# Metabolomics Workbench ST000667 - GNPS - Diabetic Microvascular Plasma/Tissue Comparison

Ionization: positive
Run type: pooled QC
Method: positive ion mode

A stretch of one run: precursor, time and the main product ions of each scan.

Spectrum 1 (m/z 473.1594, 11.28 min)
strong (>30%): 195.0359 237.0829
medium (5-30%): 237.1034 279.0908 308.9641 385.0333
weak (<5%): 116.9662 134.9793

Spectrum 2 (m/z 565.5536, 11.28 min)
strong (>30%): 195.0351 371.0529 565.5566
medium (5-30%): 116.9665 268.9543 311.0026 329.0000 329.0125 507.2861
weak (<5%): 116.9852

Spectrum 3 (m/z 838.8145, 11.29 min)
strong (>30%): 565.5515
medium (5-30%): 537.5215 551.5078 579.5336 653.5525 761.5027 773.5593 821.7944
weak (<5%): 773.5292 791.5549

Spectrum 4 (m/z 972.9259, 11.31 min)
strong (>30%): 601.5143 673.6102 675.6257
medium (5-30%): 603.5302 701.6470 955.8643
weak (<5%): 573.4865 575.5059 699.6263

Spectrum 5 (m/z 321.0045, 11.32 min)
strong (>30%): 238.9995
medium (5-30%): 242.9765 260.9881 262.9754
weak (<5%): 104.9910 262.9919

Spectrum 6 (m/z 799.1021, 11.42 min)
strong (>30%): 217.0171 411.0448
medium (5-30%): 605.0726 799.0991
weak (<5%): 587.0573

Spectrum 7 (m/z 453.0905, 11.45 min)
strong (>30%): 217.0190 259.0643 453.0934
weak (<5%): 217.1125 230.9882

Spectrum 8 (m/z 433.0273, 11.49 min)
strong (>30%): 239.0002 268.9973 433.0286
medium (5-30%): 104.9920 186.9954 217.0173 237.0907 239.0863 314.9854 372.9174

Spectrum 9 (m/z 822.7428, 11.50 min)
strong (>30%): 549.4847 822.7458
medium (5-30%): 523.4722 549.5596 551.4974 577.5151
weak (<5%): 535.5356 563.4950 805.6791 820.0923

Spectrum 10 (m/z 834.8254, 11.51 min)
strong (>30%): 535.5404 561.5579 834.8237
medium (5-30%): 184.0716 561.4823 563.5739 747.4848
weak (<5%): 563.4935 575.5111 589.5746

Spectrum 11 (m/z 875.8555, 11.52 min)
strong (>30%): 575.5025 576.5052 578.5192 602.5220 690.6439
medium (5-30%): 577.5207 601.5167 604.5356 689.6442 858.7476

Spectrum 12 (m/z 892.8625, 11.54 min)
strong (>30%): 593.5854 619.6006 892.8581
medium (5-30%): 577.5204 591.5650 621.6133 857.7123 875.8386
weak (<5%): 827.6580 875.7155

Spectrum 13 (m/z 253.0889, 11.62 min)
strong (>30%): 59.0633 116.9684 195.0359
medium (5-30%): 134.9786 253.0890
weak (<5%): 88.9381

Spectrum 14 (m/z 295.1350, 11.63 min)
strong (>30%): 116.9685 195.0358 237.0830
medium (5-30%): 134.9788
weak (<5%): 295.1364

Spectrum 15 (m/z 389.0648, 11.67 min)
strong (>30%): 116.9681 195.0355
medium (5-30%): 371.0538 389.0615
weak (<5%): 134.9781

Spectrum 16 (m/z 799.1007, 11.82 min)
strong (>30%): 217.0178 411.0459 605.0743
medium (5-30%): 799.1026
weak (<5%): 587.0630

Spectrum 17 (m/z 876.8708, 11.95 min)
strong (>30%): 577.5163 603.5316
medium (5-30%): 575.5013 576.5044 577.5867 579.5276 605.6205 691.6477
weak (<5%): 605.5443 859.7694

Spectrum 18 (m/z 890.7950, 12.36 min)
strong (>30%): 803.5495 890.8005
medium (5-30%): 591.5361
weak (<5%): 59.0625 463.2238 577.5146 587.5563 603.5303 705.6553 854.4965

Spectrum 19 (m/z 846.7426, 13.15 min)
strong (>30%): 661.6107 846.7506
medium (5-30%): 547.4742 549.4863 573.4824 575.5022 788.6176
weak (<5%): 601.5152 829.7075

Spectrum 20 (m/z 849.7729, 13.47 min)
strong (>30%): 849.7695
medium (5-30%): 549.4861 550.4866 552.5057 575.5003 576.5040 578.5194
weak (<5%): 551.4982 577.5168 664.6260

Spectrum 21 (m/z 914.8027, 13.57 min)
strong (>30%): 914.7994
medium (5-30%): 59.0627
weak (<5%): 827.5432 827.5802 832.6763 854.4716 854.5603

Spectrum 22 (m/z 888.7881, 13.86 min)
strong (>30%): 888.7844
medium (5-30%): 589.5129 703.6588 801.5378
weak (<5%): 59.0620 591.5304 601.5119 603.5379 828.4926 828.5332

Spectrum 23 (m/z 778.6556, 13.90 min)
strong (>30%): 743.6201 761.6251 778.6547
medium (5-30%): 221.0465 237.0413 461.2940 473.3294 491.3389 725.6079 731.5872

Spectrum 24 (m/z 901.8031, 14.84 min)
strong (>30%): 602.5202 901.7990
medium (5-30%): 601.5132 603.5284 604.5338 884.7657
weak (<5%): 600.5110 716.6719

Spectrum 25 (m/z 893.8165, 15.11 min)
strong (>30%): 858.7026 893.8187
medium (5-30%): 323.0983 576.3865 708.5887 828.6562 833.4709 833.6212 846.6801 876.7301

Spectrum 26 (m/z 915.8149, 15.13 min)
strong (>30%): 915.8063
medium (5-30%): 59.0633 721.5059
weak (<5%): 253.0909 721.5528 795.4691 811.9653 828.5779 855.3946 896.6855

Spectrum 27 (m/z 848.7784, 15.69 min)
strong (>30%): 549.4846 551.4987 575.4991 577.5140 663.6169
medium (5-30%): 723.3370
weak (<5%): 576.5045 603.5291 662.6083 790.6160

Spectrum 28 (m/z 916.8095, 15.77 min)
strong (>30%): 916.8131
medium (5-30%): 59.0630 722.5017 829.5650 839.4755
weak (<5%): 253.0862 856.4905

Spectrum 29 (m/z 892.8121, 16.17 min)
strong (>30%): 827.6534 845.6625 857.6875 857.7148 875.7211 892.8209
medium (5-30%): 323.0980 575.3829 805.5715 832.5363

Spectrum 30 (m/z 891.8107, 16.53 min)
strong (>30%): 891.8107
medium (5-30%): 59.0635 804.5562

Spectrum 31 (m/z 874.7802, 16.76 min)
strong (>30%): 689.6403 874.7809
medium (5-30%): 575.5034 577.5145 601.5142
weak (<5%): 603.5301

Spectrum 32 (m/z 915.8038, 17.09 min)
strong (>30%): 915.8063
medium (5-30%): 721.5002
weak (<5%): 59.0627 195.0347 253.0891 855.4907

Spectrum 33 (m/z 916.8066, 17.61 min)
strong (>30%): 916.8136
medium (5-30%): 59.0626 722.4986 722.5263 821.4598 829.5703 839.4796 851.5154 856.5242 881.5488

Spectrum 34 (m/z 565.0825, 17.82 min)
strong (>30%): 371.0536
medium (5-30%): 195.0352 310.9968 329.0067 565.0804
weak (<5%): 268.9492

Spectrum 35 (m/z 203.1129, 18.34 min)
strong (>30%): 82.9990 101.0089 143.0560 161.0647
medium (5-30%): 119.0201 143.0186 161.0274 161.9660 173.1088 203.1118
